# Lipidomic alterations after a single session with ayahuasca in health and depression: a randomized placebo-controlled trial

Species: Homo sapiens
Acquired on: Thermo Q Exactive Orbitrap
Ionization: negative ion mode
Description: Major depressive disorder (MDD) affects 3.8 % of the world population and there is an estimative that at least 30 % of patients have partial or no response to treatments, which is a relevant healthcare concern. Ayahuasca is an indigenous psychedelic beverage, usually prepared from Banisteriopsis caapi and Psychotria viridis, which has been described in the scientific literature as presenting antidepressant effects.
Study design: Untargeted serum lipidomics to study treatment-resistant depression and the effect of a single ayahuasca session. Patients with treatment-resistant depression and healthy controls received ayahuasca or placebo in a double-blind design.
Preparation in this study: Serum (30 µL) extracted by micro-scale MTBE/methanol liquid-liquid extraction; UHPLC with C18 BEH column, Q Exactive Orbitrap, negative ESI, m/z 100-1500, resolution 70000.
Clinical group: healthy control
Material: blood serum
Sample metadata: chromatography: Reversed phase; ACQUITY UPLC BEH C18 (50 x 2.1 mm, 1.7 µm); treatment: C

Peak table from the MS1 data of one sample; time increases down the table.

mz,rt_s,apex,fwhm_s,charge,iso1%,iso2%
125.0432,43,1.2e5,15,-,-,-
143.9914,43,1.1e5,7,-,-,-
289.9085,43,5.3e5,4,-,-,-
270.8986,43,4.9e5,3,-,-,-
200.9452,43,4.4e5,3,-,-,-
290.9058,43,3.5e5,3,-,-,-
141.0110,43,2.3e5,13,-,-,-
269.9010,43,1.7e5,2,-,-,-
282.9483,43,1.1e5,6,-,-,-
195.0034,44,4.1e5,3,-,-,-
210.9384,44,2.5e5,8,-,-,-
192.9468,44,1.6e5,4,-,-,-
227.9972,44,1.2e5,5,-,-,-
168.9813,44,1.1e5,4,-,-,-
169.8340,45,5.1e5,6,-,-,-
296.9996,45,5.0e5,4,-,-,-
173.0091,45,4.8e5,4,-,-,-
167.8367,45,4.3e5,6,-,-,-
230.0125,45,4.2e5,4,-,-,-
192.9585,45,4.0e5,6,-,-,-
191.0198,45,3.9e5,5,-,-,-
260.8733,45,3.8e5,5,-,-,-
171.8317,45,2.5e5,5,-,-,-
380.8226,45,2.3e5,3,-,-,-
336.8588,45,2.0e5,3,-,-,-
238.8913,45,1.9e5,4,-,-,-
254.9817,45,1.8e5,4,-,-,-
197.8080,45,1.7e5,4,-,-,-
544.7364,45,1.5e5,3,-,-,-
297.1708,45,1.3e5,4,-,-,-
162.8391,45,1.3e5,4,-,-,-
313.1297,45,1.2e5,8,-,-,-
199.0111,45,1.2e5,3,-,-,-
341.1608,45,1.1e5,5,-,-,-
170.9113,45,9.0e4,4,-,-,-
194.9275,45,5.3e5,4,-,-,-
188.0066,45,4.3e5,4,-,-,-
136.8917,45,4.2e5,5,-,-,-
245.0488,45,3.8e5,5,-,-,-
115.0037,45,3.7e5,4,-,-,-
189.0405,45,3.5e5,5,-,-,-
129.0194,45,3.5e5,6,-,-,-
318.8318,45,3.4e5,5,-,-,-
144.9621,45,3.3e5,4,-,-,-
274.8681,45,3.0e5,4,-,-,-
181.0004,45,2.9e5,6,-,-,-
165.0054,45,2.7e5,6,-,-,-
257.1032,45,2.6e5,5,-,-,-
567.2079,45,2.4e5,4,-,-,-
252.9145,45,2.3e5,3,-,-,-
133.9917,45,2.3e5,5,-,-,-
296.8501,45,2.1e5,4,-,-,-
358.8409,45,2.0e5,3,-,-,-
140.9864,45,2.0e5,6,-,-,-
226.0180,45,1.9e5,5,-,-,-
168.9142,45,1.8e5,4,-,-,-
243.1236,45,1.8e5,8,-,-,-
460.7633,45,1.7e5,4,-,-,-
230.9968,45,1.7e5,4,-,-,-
144.8696,45,1.7e5,4,-,-,-
160.8420,45,1.6e5,4,-,-,-
174.0408,45,1.5e5,3,-,-,-
146.8667,45,1.5e5,4,-,-,-
227.1289,45,1.5e5,12,-,-,-
123.0452,45,1.5e5,6,-,-,-
436.7460,45,1.4e5,4,-,-,-
378.7874,45,1.4e5,5,-,-,-
357.0076,45,1.4e5,8,-,-,-
438.7809,45,1.4e5,3,-,-,-
248.9997,45,1.3e5,3,-,-,-
383.1534,45,1.2e5,4,-,-,-
213.1133,45,1.2e5,16,-,-,-
520.7189,45,1.1e5,4,-,-,-
518.7216,45,1.0e5,3,-,-,-
387.1662,45,1.0e5,6,-,-,-
327.1452,45,9.0e4,8,-,-,-
204.9937,45,8.6e4,5,-,-,-
492.7078,45,8.4e4,4,-,-,-
152.8837,46,5.3e5,5,-,-,-
150.8866,46,5.2e5,5,-,-,-
437.1452,46,5.2e5,4,-,-,-
212.8774,46,4.6e5,4,-,-,-
168.0181,46,4.4e5,4,-,-,-
243.0873,46,4.0e5,4,-,-,-
132.9543,46,3.9e5,5,-,-,-
107.0499,46,3.2e5,4,-,-,-
214.8745,46,2.6e5,4,-,-,-
385.1507,46,2.6e5,4,-,-,-
117.0194,46,2.6e5,6,-,-,-
244.9655,46,2.3e5,5,-,-,-
273.0983,46,2.1e5,4,-,-,-
413.2001,46,1.7e5,4,-,-,-
194.9557,46,1.6e5,6,-,-,-
246.9052,46,1.5e5,4,-,-,-
229.1445,46,1.5e5,6,-,-,-
229.0718,46,1.4e5,6,-,-,-
515.2134,46,1.4e5,4,-,-,-
354.7708,46,1.4e5,5,-,-,-
296.0034,46,1.4e5,3,-,-,-
215.0562,46,1.3e5,4,-,-,-
